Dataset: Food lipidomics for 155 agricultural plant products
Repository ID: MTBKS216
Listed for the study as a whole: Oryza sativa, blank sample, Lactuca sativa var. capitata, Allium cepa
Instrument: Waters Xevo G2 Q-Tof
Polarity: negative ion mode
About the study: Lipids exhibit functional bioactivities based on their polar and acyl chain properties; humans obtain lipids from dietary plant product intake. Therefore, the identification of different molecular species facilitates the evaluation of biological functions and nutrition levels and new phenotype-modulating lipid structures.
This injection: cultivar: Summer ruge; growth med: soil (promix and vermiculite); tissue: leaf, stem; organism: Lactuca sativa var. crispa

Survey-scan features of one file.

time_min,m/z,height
8.56,197.808,2.8e2
8.56,697.478,3.7e2
8.56,670.450,3.2e2
8.56,182.837,1.8e2
8.56,780.440,1.6e2
8.57,195.808,2.3e2
8.57,169.877,2.0e2
8.57,187.944,1.9e2
8.58,127.052,3.2e2
8.58,756.446,4.9e2
8.59,697.470,5.2e2
8.59,938.532,1.5e2
8.59,226.895,2.3e2
8.59,123.052,2.0e2
8.60,320.715,2.2e2
8.61,699.502,2.3e2
8.61,696.475,5.5e2
8.61,756.428,3.9e2
8.61,195.813,3.2e2
8.62,144.879,5.5e2
8.62,187.946,1.5e2
8.63,106.043,1.7e2
8.63,697.491,4.2e2
8.63,136.053,2.0e2
8.63,134.036,2.0e2
8.63,146.965,1.7e2
8.64,320.710,2.6e2
8.64,199.803,2.1e2
8.64,187.943,2.7e2
8.64,124.053,1.9e2
8.65,694.458,3.8e2
8.65,729.419,1.8e2
8.66,698.479,2.5e2
8.66,951.511,1.5e2
8.66,669.446,6.4e2
8.66,753.432,2.0e2
8.66,320.717,1.7e2
8.67,669.456,5.9e2
8.67,485.272,2.6e2
8.67,139.005,2.1e2
8.67,122.034,2.1e2
8.68,135.059,1.8e2
8.68,618.625,2.3e2
8.68,123.051,1.7e2
8.69,694.450,6.6e2
8.69,673.470,3.4e2
8.69,793.436,2.8e2
8.69,201.952,1.6e2
8.70,137.011,2.7e2
8.70,194.080,2.2e2
8.71,691.432,2.9e2
8.71,699.499,1.5e2
8.71,162.842,1.7e2
8.71,756.449,2.6e2
8.71,187.942,2.0e2
8.73,199.804,6.4e2
8.73,670.461,4.6e2
8.73,197.807,3.8e2
8.74,195.810,3.9e2
8.74,142.884,3.0e2
8.74,754.437,1.8e2
8.74,619.629,1.5e2
8.74,694.456,5.3e2
8.74,734.471,3.0e2
8.75,134.038,2.8e2
8.75,769.425,3.6e2
8.75,120.055,2.0e2
8.75,870.631,1.7e2
8.76,148.054,1.9e2
8.76,187.944,1.7e2
8.76,123.053,1.6e2
8.77,946.781,2.6e2
8.77,485.289,2.6e2
8.77,976.816,3.6e2
8.77,757.451,2.4e2
8.77,187.939,2.0e2
8.78,197.811,3.1e2
8.78,142.877,2.3e2
8.78,758.468,2.9e2
8.79,136.052,1.9e2
8.79,138.023,4.1e2
8.79,691.435,6.9e2
8.79,975.831,2.6e2
8.79,137.008,1.7e2
8.80,106.038,2.4e2
8.80,938.537,1.5e2
8.80,697.481,3.7e2
8.80,485.279,1.6e2
8.80,947.779,1.5e2
8.81,123.058,1.9e2
8.82,758.460,4.0e2
8.82,734.455,2.3e2
8.82,1444.947,1.6e2
8.82,793.412,2.1e2
8.83,937.527,3.1e2
8.84,696.465,5.3e2
8.84,791.423,2.9e2
8.84,130.044,2.3e2
8.84,144.887,1.6e2
8.84,124.051,3.3e2
8.84,673.464,1.8e2
8.85,591.615,5.5e2
8.85,142.882,2.6e2
8.85,134.037,2.0e2
8.85,791.405,1.7e2
8.85,938.545,3.2e2
8.86,144.883,4.1e2
8.86,697.472,3.9e2
8.86,691.434,3.3e2
8.86,670.446,3.2e2
8.86,729.409,2.3e2
8.86,137.010,2.2e2
8.87,756.444,3.2e2
8.87,769.436,2.2e2
8.87,136.048,2.1e2
8.87,767.418,1.8e2
8.87,124.057,1.7e2
8.87,793.421,1.9e2
8.88,673.481,1.6e2
8.88,148.052,3.0e2
8.89,802.572,2.6e2
8.89,180.843,6.4e2
8.89,320.719,1.5e2
8.90,694.451,5.2e2
8.90,142.882,2.4e2
8.91,322.714,3.8e2
8.91,729.423,2.4e2
8.92,195.811,3.0e2
8.92,144.880,3.8e2
8.92,124.052,2.7e2
8.92,199.806,2.2e2
8.92,739.447,2.2e2
8.92,761.462,1.7e2
8.93,197.807,3.1e2
8.93,187.942,1.9e2
8.93,734.471,1.9e2
8.94,142.882,3.3e2
8.94,699.494,1.9e2
8.95,793.439,2.2e2
8.96,697.477,6.6e2
8.96,938.542,3.7e2
8.96,937.541,3.2e2
8.96,485.279,2.3e2
8.97,130.038,3.4e2
8.97,127.050,2.4e2
8.97,195.807,2.5e2
8.97,124.049,2.0e2
8.98,197.810,3.7e2
8.98,106.041,3.0e2
8.98,139.007,3.0e2
8.98,756.439,4.1e2
8.98,320.720,2.1e2
8.98,769.425,1.6e2
8.99,739.449,1.9e2
8.99,754.432,3.6e2
8.99,123.056,2.5e2
8.99,187.937,2.0e2
9.00,162.897,2.6e2
9.00,793.426,1.8e2
9.00,146.964,1.8e2
9.00,122.031,1.8e2
9.00,691.437,3.7e2
9.00,780.440,2.7e2
9.02,160.838,1.8e2
9.02,123.051,3.6e2
9.02,734.456,3.2e2
9.03,734.468,2.8e2
9.03,148.050,1.9e2
9.03,322.723,1.8e2
9.04,142.882,3.5e2
9.04,187.943,1.7e2
9.05,197.807,4.2e2
9.05,937.532,3.2e2
9.05,106.038,2.5e2
9.05,769.441,2.4e2
9.05,181.940,1.8e2
9.05,195.816,2.6e2
9.06,106.042,3.2e2
9.07,195.811,3.4e2
9.08,672.462,7.1e2
9.08,756.454,3.2e2
9.08,694.458,5.2e2
9.08,670.463,3.3e2
9.08,320.718,2.3e2
9.09,815.414,1.7e2
9.09,870.634,1.7e2
9.09,150.070,1.5e2
9.09,123.056,2.5e2
9.09,106.041,1.8e2
9.10,187.936,2.6e2
9.10,197.808,1.8e2
9.10,1351.872,1.7e2
9.10,137.031,1.6e2
9.10,937.555,2.0e2
9.10,138.017,1.5e2
9.10,673.478,3.0e2
9.10,127.051,2.0e2
9.11,130.039,2.3e2
9.11,106.047,1.8e2
9.11,126.055,1.8e2
